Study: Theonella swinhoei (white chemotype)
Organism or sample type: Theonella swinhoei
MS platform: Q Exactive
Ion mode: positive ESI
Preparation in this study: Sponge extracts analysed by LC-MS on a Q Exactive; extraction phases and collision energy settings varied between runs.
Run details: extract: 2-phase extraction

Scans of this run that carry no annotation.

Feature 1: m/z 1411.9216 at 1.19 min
(103.994,5)
(167.991,6)
(232.927,5)
(1167.885,5)
(1401.563,6)
(1411.923,100)

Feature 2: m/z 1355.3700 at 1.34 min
(167.056,67)
(225.043,68)
(239.095,100)
(240.096,35)
(285.011,30)
(299.062,99)
(300.061,43)
(301.060,27)
(355.071,84)
(356.072,34)
(357.069,41)
(359.029,75)
(360.031,40)
(361.027,33)

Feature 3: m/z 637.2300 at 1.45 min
(71.087,1)
(89.060,1)
(92.085,2)
(140.069,6)
(184.074,2)
(509.119,1)
(519.164,6)
(520.167,1)
(521.163,3)
(522.168,1)
(537.547,1)
(619.217,1)
(635.247,22)
(637.229,100)

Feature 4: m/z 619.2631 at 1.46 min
(70.956,1)
(140.070,1)
(184.074,1)
(213.828,1)
(221.771,1)
(533.338,1)
(601.245,2)
(617.233,5)
(619.267,100)

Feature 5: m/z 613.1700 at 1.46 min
(92.092,3)
(101.061,2)
(159.048,2)
(203.074,3)
(277.111,6)
(351.146,2)
(488.581,2)
(505.022,2)
(543.250,3)
(569.369,2)
(575.192,5)
(577.193,2)
(611.167,69)
(613.165,100)

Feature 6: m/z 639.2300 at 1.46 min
(92.091,5)
(199.023,2)
(288.922,2)
(514.446,2)
(521.160,2)
(587.210,3)
(601.249,2)
(637.229,100)
(639.226,73)

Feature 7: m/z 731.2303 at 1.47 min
(57.071,12)
(71.086,12)
(92.092,10)
(133.902,6)
(184.074,23)
(195.004,50)
(240.970,5)
(244.987,6)
(413.464,6)
(455.685,6)
(492.118,6)
(729.227,65)
(731.226,100)

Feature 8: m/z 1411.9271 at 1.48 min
(375.744,9)
(419.804,8)
(495.331,9)
(530.331,7)
(717.457,32)
(718.464,26)
(756.172,8)
(806.240,8)
(821.054,9)
(856.058,8)
(1400.548,10)
(1411.936,100)

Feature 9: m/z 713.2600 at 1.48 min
(57.071,6)
(71.086,7)
(85.102,5)
(93.064,4)
(273.017,4)
(274.791,3)
(523.474,4)
(524.480,4)
(534.783,4)
(711.266,100)
(713.262,83)

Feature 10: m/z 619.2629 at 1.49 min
(53.893,1)
(82.114,1)
(92.085,3)
(154.013,1)
(234.732,1)
(303.352,1)
(586.579,1)
(600.126,1)
(601.253,3)
(619.264,100)

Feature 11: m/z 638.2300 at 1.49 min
(57.034,4)
(57.071,4)
(92.091,11)
(199.007,4)
(560.345,6)
(636.237,5)
(638.229,100)

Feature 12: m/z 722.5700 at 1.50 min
(57.034,2)
(57.071,10)
(71.087,12)
(85.102,13)
(97.102,2)
(99.117,2)
(191.104,2)
(312.292,2)
(313.271,2)
(325.065,2)
(362.978,2)
(550.557,100)
(551.560,39)
(552.560,9)

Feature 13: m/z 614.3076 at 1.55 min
(84.007,20)
(101.060,33)
(106.996,17)
(119.139,16)
(154.127,18)
(159.048,40)
(233.084,33)
(267.850,19)
(277.112,100)
(351.149,20)
(543.249,30)
(612.174,42)

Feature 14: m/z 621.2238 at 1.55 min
(66.918,3)
(92.084,8)
(351.740,4)
(595.510,4)
(619.265,100)
(621.222,23)

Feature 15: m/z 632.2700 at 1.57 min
(101.060,7)
(107.025,4)
(136.831,5)
(159.047,7)
(220.800,5)
(277.109,12)
(278.115,6)
(369.112,12)
(371.107,6)
(417.429,5)
(536.539,100)
(561.215,20)
(583.447,7)
(615.235,9)

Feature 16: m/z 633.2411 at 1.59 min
(57.034,4)
(57.071,5)
(71.086,7)
(85.102,3)
(99.873,4)
(177.058,5)
(233.085,5)
(250.108,4)
(280.129,4)
(501.198,16)
(536.540,100)
(537.545,21)
(617.183,6)
(633.240,51)

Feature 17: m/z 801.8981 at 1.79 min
(225.153,5)
(227.887,6)
(240.807,5)
(460.408,6)
(523.508,100)
(524.515,54)
(525.518,11)
(606.248,7)
(732.931,7)

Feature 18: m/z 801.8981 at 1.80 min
(188.243,4)
(260.865,4)
(305.757,5)
(306.082,4)
(523.510,100)
(524.514,59)
(525.515,10)
(540.528,5)
(557.718,5)
(773.285,6)

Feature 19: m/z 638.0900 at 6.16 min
(92.092,3)
(118.087,6)
(132.102,7)
(168.069,100)
(169.072,3)
(170.065,2)
(176.129,2)
(190.051,31)
(218.058,2)
(324.002,7)
(367.992,3)
(385.113,2)
(389.975,12)
(577.507,2)

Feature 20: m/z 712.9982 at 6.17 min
(92.091,11)
(168.069,43)
(173.092,7)
(190.051,100)
(196.075,7)
(218.057,10)
(222.069,9)
(281.144,6)
(324.002,24)
(357.110,8)
(368.997,10)
(389.973,11)
(563.023,7)
(626.034,6)

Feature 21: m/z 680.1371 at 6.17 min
(118.087,3)
(132.102,3)
(159.076,3)
(168.069,100)
(169.074,3)
(190.051,90)
(191.053,4)
(196.075,5)
(218.058,12)
(324.000,3)
(335.132,19)
(367.990,3)
(451.173,3)
(557.036,9)

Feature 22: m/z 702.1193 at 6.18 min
(53.075,2)
(55.069,2)
(61.045,2)
(92.084,5)
(118.086,3)
(168.069,26)
(190.051,100)
(196.075,4)
(218.057,5)
(324.005,3)
(357.114,15)
(367.992,4)
(389.974,12)
(575.544,3)

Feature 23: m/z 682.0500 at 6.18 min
(118.086,9)
(132.102,4)
(140.069,4)
(168.069,85)
(169.072,4)
(176.130,3)
(190.051,100)
(191.053,5)
(196.075,13)
(218.058,26)
(324.003,4)
(335.131,16)
(367.992,5)
(389.972,6)

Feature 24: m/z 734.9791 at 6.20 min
(100.957,6)
(168.069,36)
(190.051,100)
(196.074,10)
(218.057,12)
(349.339,5)
(367.989,9)
(389.972,23)
(646.991,9)

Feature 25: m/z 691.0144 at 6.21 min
(92.092,16)
(168.069,35)
(173.092,7)
(190.051,100)
(190.109,7)
(192.046,9)
(196.075,10)
(218.057,14)
(281.150,7)
(324.001,22)
(346.010,12)
(357.112,8)
(367.991,14)
(389.973,31)

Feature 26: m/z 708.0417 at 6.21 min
(92.085,15)
(168.069,27)
(190.026,5)
(190.051,100)
(192.046,6)
(196.075,23)
(218.058,27)
(302.019,7)
(324.000,7)
(346.011,26)
(347.015,14)
(389.972,15)
(573.024,7)
(603.032,17)

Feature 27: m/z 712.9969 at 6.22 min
(168.069,20)
(190.051,100)
(192.047,6)
(204.041,6)
(218.057,22)
(324.002,21)
(367.990,7)
(371.875,6)
(389.973,10)
(432.668,6)
(537.333,6)
(625.009,7)

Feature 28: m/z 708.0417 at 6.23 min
(81.886,3)
(168.069,16)
(190.051,100)
(196.076,6)
(218.057,27)
(324.001,6)
(389.974,8)
(468.899,4)

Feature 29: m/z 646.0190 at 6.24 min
(64.932,6)
(108.067,5)
(108.863,6)
(146.828,5)
(190.051,100)
(218.058,23)
(324.000,24)
(367.994,12)
(389.974,12)
(551.668,7)

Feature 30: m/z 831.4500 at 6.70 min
(117.094,3)
(148.924,3)
(176.810,4)
(189.877,3)
(190.051,49)
(217.883,4)
(218.057,6)
(462.720,5)
(507.744,6)
(717.386,6)
(831.446,100)

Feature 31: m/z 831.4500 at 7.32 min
(196.062,7)
(208.889,5)
(430.248,8)
(460.279,6)
(603.031,53)
(647.025,28)
(831.447,100)

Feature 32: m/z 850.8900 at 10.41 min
(530.277,3)
(793.049,3)
(827.372,3)
(831.448,100)
(832.451,47)
(833.443,27)
(834.391,16)
(834.879,14)
(841.390,4)
(841.888,16)
(842.390,17)
(843.391,19)
(843.887,4)
(848.456,4)

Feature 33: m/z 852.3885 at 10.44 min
(832.447,90)
(833.442,60)
(834.389,13)
(834.880,31)
(835.385,30)
(841.389,10)
(841.884,25)
(842.390,13)
(842.891,11)
(843.390,44)
(843.884,34)
(844.378,24)
(844.883,13)
(850.466,100)

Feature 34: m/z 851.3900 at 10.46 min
(831.446,91)
(832.451,60)
(833.445,26)
(834.383,15)
(834.883,13)
(835.383,15)
(841.384,18)
(841.885,22)
(842.384,13)
(842.877,5)
(843.389,16)
(843.880,21)
(844.386,13)
(849.458,100)

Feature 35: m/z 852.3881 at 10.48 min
(827.373,12)
(832.445,100)
(833.445,81)
(834.391,56)
(834.874,65)
(835.389,44)
(835.873,20)
(841.390,32)
(841.889,39)
(842.389,14)
(843.384,56)
(843.890,45)
(844.388,36)
(850.467,82)

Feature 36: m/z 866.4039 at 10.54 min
(672.294,11)
(841.400,36)
(841.891,20)
(842.391,16)
(848.395,64)
(848.897,100)
(849.403,47)
(849.898,42)
(850.398,35)
(850.892,39)
(857.397,85)
(857.903,93)
(858.410,63)
(859.395,11)

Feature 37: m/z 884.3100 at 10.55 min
(161.160,4)
(181.952,3)
(188.896,3)
(212.007,3)
(218.926,3)
(231.841,3)
(274.801,4)
(349.433,4)
(415.511,4)
(458.200,5)
(478.777,5)
(804.327,100)
(805.330,38)
(806.326,99)

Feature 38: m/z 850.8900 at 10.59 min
(548.289,3)
(831.447,100)
(832.451,51)
(833.447,28)
(834.377,23)
(834.886,20)
(835.384,14)
(841.387,28)
(841.890,21)
(842.388,21)
(842.889,9)
(843.385,21)
(843.893,18)
(850.897,11)

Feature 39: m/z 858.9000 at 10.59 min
(841.386,90)
(841.891,100)
(842.390,46)
(842.887,36)
(843.387,12)
(848.394,33)
(848.895,30)
(849.399,33)
(849.897,12)
(850.392,68)
(850.895,48)
(851.394,46)
(851.893,24)
(857.399,25)

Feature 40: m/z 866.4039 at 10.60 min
(832.449,15)
(841.390,13)
(841.894,59)
(842.387,37)
(848.395,100)
(848.899,92)
(849.395,58)
(849.894,32)
(850.398,14)
(857.398,82)
(857.901,86)
(858.397,60)
(858.902,26)
(864.472,34)

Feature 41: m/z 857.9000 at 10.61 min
(834.383,10)
(834.880,19)
(841.389,100)
(841.891,78)
(842.392,28)
(843.390,8)
(848.397,48)
(848.899,45)
(849.401,42)
(849.901,25)
(850.394,74)
(850.900,70)
(851.395,25)
(857.906,22)

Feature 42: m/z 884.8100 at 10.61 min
(133.159,2)
(189.085,4)
(483.928,4)
(562.236,5)
(692.651,4)
(804.331,80)
(805.330,49)
(806.330,100)
(807.327,21)
(807.675,5)

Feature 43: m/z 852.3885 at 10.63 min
(832.452,100)
(833.445,57)
(834.375,49)
(834.879,47)
(835.376,42)
(835.882,16)
(836.386,10)
(841.386,27)
(841.891,30)
(842.382,35)
(843.385,61)
(843.896,33)
(844.387,19)
(850.469,86)

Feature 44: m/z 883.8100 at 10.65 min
(207.115,3)
(212.006,5)
(214.006,5)
(242.116,3)
(365.425,4)
(479.974,4)
(682.217,5)
(734.117,5)
(795.494,4)
(804.329,100)
(805.334,53)
(806.332,55)
(833.873,7)
(834.374,5)

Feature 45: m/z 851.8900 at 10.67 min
(831.445,100)
(832.449,97)
(833.448,51)
(834.377,38)
(834.887,33)
(835.381,33)
(835.882,16)
(841.382,27)
(841.890,54)
(842.390,32)
(843.391,31)
(843.896,24)
(844.386,17)
(849.458,74)

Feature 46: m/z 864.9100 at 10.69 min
(831.446,36)
(832.448,19)
(841.393,21)
(841.889,27)
(848.396,100)
(848.896,85)
(849.398,29)
(850.397,14)
(850.895,18)
(855.396,14)
(857.401,87)
(857.905,75)
(858.402,26)
(864.911,9)

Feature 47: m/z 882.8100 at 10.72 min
(212.007,5)
(214.005,12)
(225.091,4)
(499.827,4)
(641.704,4)
(682.211,4)
(690.237,5)
(690.721,4)
(700.955,4)
(804.328,100)
(805.322,24)
(856.401,4)
(865.401,4)
(871.917,4)

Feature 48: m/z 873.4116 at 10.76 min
(848.393,58)
(848.894,62)
(849.391,50)
(855.905,15)
(856.397,13)
(856.906,20)
(857.401,40)
(857.905,46)
(858.396,38)
(864.409,100)
(864.914,62)
(865.411,93)
(865.907,34)
(873.407,38)

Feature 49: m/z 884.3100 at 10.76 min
(149.021,2)
(189.087,2)
(212.007,10)
(214.004,6)
(224.108,4)
(225.093,2)
(339.030,2)
(541.269,3)
(690.721,3)
(762.244,3)
(804.330,83)
(805.331,45)
(806.328,100)
(869.639,3)

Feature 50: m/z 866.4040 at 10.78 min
(841.390,39)
(841.893,28)
(848.398,85)
(848.896,88)
(849.397,72)
(849.898,45)
(850.390,39)
(850.894,31)
(857.403,100)
(857.904,70)
(858.399,57)
(858.900,32)
(864.479,49)
(866.405,38)

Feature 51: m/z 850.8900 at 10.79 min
(831.448,100)
(832.451,65)
(833.449,23)
(833.881,4)
(834.378,29)
(834.882,28)
(835.384,10)
(841.388,41)
(841.898,26)
(842.386,19)
(842.891,13)
(843.387,23)
(843.891,14)
(844.383,4)

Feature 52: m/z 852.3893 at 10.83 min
(832.453,100)
(833.444,56)
(834.379,67)
(834.878,67)
(835.383,63)
(836.394,11)
(841.383,71)
(841.888,83)
(842.391,56)
(842.884,40)
(843.390,66)
(843.888,51)
(844.388,28)
(850.468,93)

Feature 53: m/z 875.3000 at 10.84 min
(833.377,14)
(848.396,28)
(848.893,72)
(849.401,32)
(849.888,15)
(855.406,18)
(856.403,18)
(856.894,17)
(857.402,38)
(858.392,10)
(864.409,48)
(864.910,100)
(865.397,67)
(865.903,34)

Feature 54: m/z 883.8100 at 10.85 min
(212.008,15)
(214.006,13)
(225.091,4)
(669.720,4)
(681.218,5)
(690.229,6)
(698.228,4)
(701.229,4)
(705.219,4)
(708.239,4)
(710.731,4)
(804.330,100)
(805.332,44)
(806.327,50)

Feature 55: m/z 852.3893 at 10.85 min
(832.453,83)
(833.443,65)
(834.375,100)
(834.887,100)
(835.379,71)
(835.881,47)
(841.395,56)
(841.885,88)
(842.387,86)
(842.889,39)
(843.390,80)
(843.889,35)
(844.391,54)
(850.472,65)

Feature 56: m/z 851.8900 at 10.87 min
(831.450,100)
(832.452,89)
(833.448,47)
(834.377,69)
(834.885,51)
(835.381,39)
(841.390,61)
(841.893,77)
(842.388,53)
(842.889,27)
(843.383,48)
(843.889,33)
(844.383,19)
(849.462,92)

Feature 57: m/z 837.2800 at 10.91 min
(120.081,20)
(135.044,51)
(766.751,11)
(817.429,93)
(818.437,72)
(819.429,19)
(820.870,11)
(827.374,39)
(827.868,16)
(828.372,36)
(828.876,14)
(829.871,11)
(834.880,15)
(835.445,100)

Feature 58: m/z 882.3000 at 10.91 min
(212.007,22)
(214.005,18)
(225.091,13)
(659.206,6)
(681.225,6)
(689.720,10)
(690.719,9)
(698.729,13)
(699.233,14)
(710.739,10)
(720.245,6)
(804.330,100)
(864.906,6)
(880.418,12)

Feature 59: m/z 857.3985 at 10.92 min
(834.383,28)
(834.891,13)
(841.389,100)
(841.886,52)
(842.392,21)
(842.890,7)
(843.390,15)
(848.396,85)
(848.896,88)
(849.397,65)
(849.895,20)
(850.397,75)
(850.890,37)
(857.405,51)

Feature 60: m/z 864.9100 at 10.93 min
(831.451,21)
(841.389,44)
(841.888,32)
(842.389,13)
(848.396,100)
(848.897,97)
(849.393,36)
(850.401,22)
(850.893,18)
(856.406,19)
(857.399,89)
(857.902,69)
(858.401,28)
(864.917,24)
